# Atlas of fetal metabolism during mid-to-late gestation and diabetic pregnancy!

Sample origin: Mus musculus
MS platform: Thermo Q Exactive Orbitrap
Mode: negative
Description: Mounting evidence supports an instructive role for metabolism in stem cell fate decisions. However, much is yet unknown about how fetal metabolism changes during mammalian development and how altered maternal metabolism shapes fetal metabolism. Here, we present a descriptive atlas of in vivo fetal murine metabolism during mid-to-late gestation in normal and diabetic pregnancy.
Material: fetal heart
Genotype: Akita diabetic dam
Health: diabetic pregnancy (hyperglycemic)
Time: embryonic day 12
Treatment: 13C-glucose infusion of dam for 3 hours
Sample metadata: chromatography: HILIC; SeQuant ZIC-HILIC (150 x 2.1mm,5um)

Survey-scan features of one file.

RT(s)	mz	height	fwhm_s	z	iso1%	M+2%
399	472.1292	3.3e4	13	-	-	-
399	154.9268	2.9e4	22	-	-	-
399	323.1280	2.9e4	13	-	-	-
399	362.0266	2.7e4	13	-	-	-
399	129.0335	2.5e4	19	-	-	-
399	226.0088	2.4e4	26	-	-	-
399	360.0291	2.3e4	13	-	-	-
399	168.0289	2.0e4	26	-	-	-
399	223.0599	1.9e4	39	-	-	-
399	191.0661	1.6e4	16	-	-	-
403	345.1028	1.6e5	26	1	18	-
403	283.1130	1.5e5	19	1	24	30
403	260.9972	1.3e5	19	-	-	-
403	262.9951	1.2e5	19	-	-	-
403	320.0757	1.2e5	22	-	-	-
403	256.1125	1.2e5	22	-	-	-
403	160.0601	1.2e5	19	-	-	-
403	253.1025	1.2e5	19	1	23	24
403	290.0875	1.0e5	22	-	-	-
403	373.0978	8.4e4	19	-	-	-
403	338.0615	7.1e4	16	-	-	-
403	316.0794	5.7e4	19	-	-	-
403	326.0638	5.2e4	19	-	-	-
403	322.0728	4.2e4	19	-	-	-
403	162.0668	3.5e4	19	-	-	-
403	284.0992	2.7e4	19	-	-	-
403	491.1913	2.6e4	13	-	-	-
403	208.9938	2.6e4	16	-	-	-
403	289.0788	2.5e4	16	-	-	-
403	196.0386	2.4e4	22	-	-	-
403	236.0765	2.4e4	42	-	-	-
406	187.0906	2.2e5	22	-	-	-
406	225.0645	1.8e5	19	-	-	-
406	220.0572	1.5e5	22	1	22	36
406	401.0924	1.3e5	19	1	21	-
406	288.9921	1.3e5	19	-	-	-
406	176.0082	1.3e5	13	-	-	-
406	290.9901	1.2e5	19	-	-	-
406	133.0507	1.1e5	185	-	-	-
406	189.0869	7.5e4	19	-	-	-
